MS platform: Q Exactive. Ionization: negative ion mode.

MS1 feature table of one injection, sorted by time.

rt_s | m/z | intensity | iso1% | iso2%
719 | 333.030 | 5.7e4 | - | -
719 | 314.006 | 5.6e4 | - | -
719 | 190.036 | 5.6e4 | - | -
719 | 382.053 | 5.4e4 | - | -
719 | 235.027 | 5.1e4 | - | -
719 | 351.048 | 5.1e4 | - | -
719 | 649.103 | 4.8e4 | 33 | -
719 | 232.015 | 4.8e4 | - | -
721 | 307.012 | 4.7e5 | - | -
721 | 308.073 | 2.4e5 | - | -
721 | 667.068 | 2.3e5 | - | -
721 | 321.008 | 4.5e4 | - | -
721 | 265.021 | 3.8e5 | 12 | -
721 | 88.985 | 1.9e5 | - | -
721 | 89.010 | 1.8e5 | - | -
721 | 132.995 | 1.3e5 | - | -
721 | 380.053 | 1.2e5 | - | -
721 | 204.980 | 9.4e4 | - | -
721 | 306.570 | 8.2e4 | 23 | -
721 | 323.007 | 6.5e4 | - | -
721 | 269.015 | 6.2e4 | - | -
721 | 278.016 | 6.2e4 | - | -
721 | 289.002 | 6.0e4 | - | -
721 | 149.955 | 5.9e4 | - | -
721 | 143.035 | 5.8e4 | - | -
721 | 272.010 | 5.7e4 | - | -
721 | 639.138 | 4.8e4 | - | -
721 | 258.062 | 4.5e4 | - | -
722 | 290.948 | 1.2e5 | - | -
722 | 299.917 | 6.6e4 | - | -
722 | 452.084 | 5.8e4 | - | -
722 | 300.915 | 5.6e4 | - | -
722 | 381.049 | 4.9e5 | - | -
722 | 270.940 | 2.7e5 | - | -
722 | 209.976 | 2.2e5 | - | -
722 | 281.016 | 2.1e5 | 9 | -
722 | 233.012 | 2.0e5 | 10 | -
722 | 273.007 | 1.8e5 | - | -
722 | 110.970 | 1.5e5 | - | -
722 | 306.016 | 1.1e5 | - | -
722 | 88.985 | 7.4e4 | - | -
722 | 269.943 | 7.1e4 | - | -
722 | 376.895 | 6.9e4 | 12 | -
722 | 211.972 | 6.9e4 | - | -
722 | 138.988 | 6.4e4 | - | -
722 | 276.073 | 5.7e4 | - | -
722 | 175.017 | 5.5e4 | - | -
722 | 263.005 | 4.7e4 | - | -
722 | 226.933 | 4.7e4 | - | -
722 | 154.947 | 4.6e4 | - | -
722 | 308.016 | 4.5e4 | - | -
724 | 348.918 | 5.1e4 | - | -
724 | 88.991 | 1.9e5 | - | -
724 | 200.966 | 1.8e5 | - | -
724 | 186.965 | 6.3e4 | - | -
724 | 101.036 | 4.5e4 | - | -
725 | 554.126 | 8.1e4 | 25 | -
725 | 617.956 | 5.1e4 | - | -
727 | 287.954 | 1.7e5 | - | -
727 | 366.928 | 9.0e4 | - | -
727 | 289.950 | 7.6e4 | 8 | -
727 | 134.989 | 4.7e4 | - | -
727 | 400.985 | 4.5e4 | - | -
728 | 594.928 | 3.0e5 | 26 | 22
728 | 275.018 | 1.2e5 | - | -
728 | 616.910 | 6.1e4 | 37 | -
729 | 252.961 | 1.5e5 | - | -
729 | 261.073 | 1.2e5 | - | -
729 | 558.040 | 8.0e4 | 47 | -
729 | 88.985 | 4.2e4 | - | -
730 | 442.018 | 1.6e5 | - | -
730 | 247.058 | 9.2e4 | - | -
730 | 408.048 | 4.5e5 | - | -
730 | 205.000 | 3.9e5 | - | -
730 | 402.996 | 3.9e5 | 13 | -
730 | 493.947 | 1.7e5 | 39 | -
730 | 390.983 | 1.4e5 | - | -
730 | 111.020 | 1.4e5 | - | -
730 | 709.121 | 8.9e4 | - | -
730 | 425.074 | 8.4e4 | - | -
730 | 158.926 | 6.9e4 | - | -
730 | 564.954 | 4.8e4 | - | -
730 | 395.029 | 4.2e4 | - | -
730 | 365.054 | 4.2e4 | - | -
730 | 496.989 | 4.2e4 | - | -
733 | 110.025 | 3.5e5 | - | -
733 | 339.056 | 2.8e5 | - | -
733 | 336.051 | 2.0e5 | - | -
733 | 78.959 | 1.4e5 | - | -
733 | 392.905 | 1.0e5 | - | -
733 | 272.993 | 7.8e4 | - | -
733 | 175.017 | 5.0e4 | - | -
734 | 415.957 | 9.1e4 | - | -
734 | 602.913 | 5.6e4 | - | -
734 | 436.942 | 5.4e4 | - | -
734 | 562.986 | 5.2e4 | 36 | 13
735 | 194.928 | 2.1e5 | - | -
735 | 293.052 | 1.1e5 | - | -
735 | 217.036 | 1.0e5 | - | -
735 | 216.910 | 6.4e4 | - | -
